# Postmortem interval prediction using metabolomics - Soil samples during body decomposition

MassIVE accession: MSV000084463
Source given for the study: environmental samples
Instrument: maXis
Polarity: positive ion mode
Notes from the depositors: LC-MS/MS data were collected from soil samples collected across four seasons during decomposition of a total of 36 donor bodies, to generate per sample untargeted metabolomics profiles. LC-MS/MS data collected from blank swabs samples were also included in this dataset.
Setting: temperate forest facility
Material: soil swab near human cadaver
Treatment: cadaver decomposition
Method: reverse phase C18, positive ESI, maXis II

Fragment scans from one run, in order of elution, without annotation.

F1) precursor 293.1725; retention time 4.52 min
mz,intensity
93.069,17
123.024,21
136.071,25
137.061,29
137.093,22
143.168,21
152.062,17
176.105,19
183.097,68
187.116,19
193.125,17
197.073,18
231.066,17
235.042,18
246.083,18
249.193,18
259.173,17
277.168,33
277.218,35
291.158,19
291.214,22
293.176,100

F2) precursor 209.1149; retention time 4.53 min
mz,intensity
100.016,6
105.036,23
109.104,5
115.935,7
123.118,8
135.113,5
147.122,4
148.961,6
149.005,13
149.060,38
151.112,11
169.116,4
173.132,7
175.147,7
178.998,5
181.103,5
187.017,6
191.125,6
193.095,5
193.164,6
203.055,5
209.112,100

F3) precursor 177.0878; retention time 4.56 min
mz,intensity
125.103,8
177.087,100

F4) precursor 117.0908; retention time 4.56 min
mz,intensity
89.919,4
101.085,17
117.094,100

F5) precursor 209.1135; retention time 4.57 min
mz,intensity
95.083,19
105.012,15
105.033,22
109.053,15
119.069,16
125.942,14
133.101,20
135.103,15
143.996,14
148.992,16
149.019,7
149.053,44
150.105,15
155.975,11
163.063,4
163.114,11
167.141,9
177.092,12
191.057,8
191.129,16
193.126,23
209.111,100

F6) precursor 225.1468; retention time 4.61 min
mz,intensity
109.050,6
109.102,6
117.070,2
121.011,3
122.098,2
123.078,2
135.108,2
137.092,3
139.075,9
141.089,2
142.942,1
145.102,2
147.102,2
157.079,5
167.103,3
179.071,2
183.061,2
206.161,2
207.140,3
209.152,3
215.023,1
225.143,100

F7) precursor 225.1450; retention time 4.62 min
mz,intensity
105.036,2
109.060,4
109.086,3
111.126,2
127.075,6
129.069,3
139.072,21
139.115,2
143.116,2
157.086,3
158.093,4
158.961,3
159.114,3
165.113,2
171.109,3
173.126,3
203.023,2
207.124,2
208.147,2
209.119,2
209.158,2
225.147,100

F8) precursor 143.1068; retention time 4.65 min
mz,intensity
85.063,5
89.065,11
96.078,6
97.103,21
98.100,5
101.068,6
107.066,10
107.083,6
125.054,11
125.095,49
126.103,7
143.109,100

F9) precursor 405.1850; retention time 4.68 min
mz,intensity
183.100,100
184.102,9
205.130,5
245.080,48
246.084,15
252.120,8
253.124,4
263.087,5
403.159,6
403.245,19

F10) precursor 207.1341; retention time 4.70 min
mz,intensity
95.085,10
119.083,10
125.094,3
147.086,7
160.996,10
161.084,10
162.104,10
172.116,8
187.062,7
197.021,6
207.136,100

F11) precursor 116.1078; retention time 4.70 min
mz,intensity
85.048,12
116.108,100

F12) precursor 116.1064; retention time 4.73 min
mz,intensity
99.084,12
116.108,100

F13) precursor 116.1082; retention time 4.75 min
mz,intensity
89.325,11
116.107,100

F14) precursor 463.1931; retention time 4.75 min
mz,intensity
85.063,5
97.101,3
139.095,3
163.030,4
201.091,3
249.146,4
256.165,5
261.111,6
275.122,3
277.122,4
277.171,4
298.220,3
321.209,3
327.204,3
337.103,4
425.249,4
428.252,3
442.262,4
459.667,3
461.225,6
461.273,10
463.190,100

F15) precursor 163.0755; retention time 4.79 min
mz,intensity
102.094,4
105.011,5
105.035,48
163.072,100

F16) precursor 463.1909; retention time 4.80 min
mz,intensity
183.093,5
217.012,3
217.079,6
219.001,3
227.153,3
233.077,11
243.086,8
244.170,5
261.104,14
262.127,4
269.132,4
297.169,5
303.188,6
304.200,4
310.215,4
347.110,15
375.142,4
409.279,4
445.300,4
461.194,3
461.282,9
463.193,100

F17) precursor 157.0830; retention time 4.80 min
mz,intensity
110.100,8
115.100,8
139.077,2
139.115,12
140.113,8
157.083,100

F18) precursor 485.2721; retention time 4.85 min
mz,intensity
80.950,5
105.023,9
149.092,5
176.146,5
185.066,5
239.123,44
240.132,12
251.088,7
261.108,12
262.116,6
267.155,6
269.081,10
269.136,100
270.134,20
271.148,5
277.181,9
295.154,8
303.123,6
345.199,5
377.108,6
483.163,5
483.256,7

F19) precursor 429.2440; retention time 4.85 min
mz,intensity
118.080,6
163.072,9
165.132,8
170.114,5
173.119,7
183.081,10
183.102,17
184.105,10
185.125,5
190.087,7
205.132,5
221.155,8
233.072,14
235.125,6
239.133,12
262.018,6
269.137,100
270.135,18
272.129,7
341.246,6
375.205,6
427.235,6

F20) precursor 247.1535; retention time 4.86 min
mz,intensity
89.021,100
90.021,18
117.015,22
121.077,18
124.085,21
135.023,21
136.028,11
145.086,29
146.083,21
160.992,14
173.025,15
173.077,29
187.018,15
189.027,13
189.050,17
191.088,21
191.164,11
213.139,19
218.193,16
223.046,23
229.148,13

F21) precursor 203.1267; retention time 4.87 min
mz,intensity
87.035,78
105.031,78
106.033,65
115.044,78
125.094,100
140.162,28
141.089,72
141.127,54
156.143,80
157.078,62
178.946,65
188.123,80

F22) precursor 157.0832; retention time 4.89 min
mz,intensity
97.104,13
110.098,8
111.088,16
125.099,20
139.112,22
157.085,100

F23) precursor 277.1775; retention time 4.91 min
mz,intensity
95.090,4
111.047,3
121.108,4
125.057,3
127.096,4
127.114,7
137.140,5
153.107,3
158.095,3
163.110,3
163.145,3
179.109,3
179.144,5
194.117,3
209.157,3
217.169,3
233.220,5
234.156,3
242.098,3
243.211,5
261.229,4
277.175,100

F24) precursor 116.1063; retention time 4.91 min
mz,intensity
89.065,20
116.107,100

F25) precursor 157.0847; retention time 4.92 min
mz,intensity
99.082,10
111.081,11
114.961,14
121.091,14
139.112,24
140.107,10
157.086,100

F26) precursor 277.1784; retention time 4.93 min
mz,intensity
93.072,7
107.085,8
111.083,7
121.084,10
133.099,8
141.075,8
151.061,8
159.119,7
164.147,8
179.085,6
179.138,7
188.105,8
205.045,7
225.033,7
235.129,8
239.155,8
241.094,8
260.207,10
261.205,11
261.228,14
275.218,8
277.178,100

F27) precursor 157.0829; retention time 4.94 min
mz,intensity
96.047,11
96.093,4
97.101,14
109.105,8
110.106,17
111.082,10
116.004,8
138.069,9
139.096,9
141.087,6
157.086,100

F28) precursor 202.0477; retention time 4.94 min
mz,intensity
99.077,3
123.077,2
133.091,12
133.108,8
141.083,14
178.965,8
180.130,7
183.177,17
185.158,7
189.045,9
202.048,100

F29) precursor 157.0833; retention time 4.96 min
mz,intensity
97.069,13
98.039,20
109.058,24
121.087,15
139.084,13
151.983,12
157.080,100

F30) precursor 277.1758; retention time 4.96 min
mz,intensity
161.135,6
163.145,6
168.111,7
177.043,5
177.060,7
177.081,5
190.145,5
191.147,6
194.180,7
194.962,7
203.170,11
221.174,7
224.997,8
225.843,8
230.965,7
235.094,6
241.180,6
259.170,5
264.141,8
273.004,7
275.106,8
277.177,100
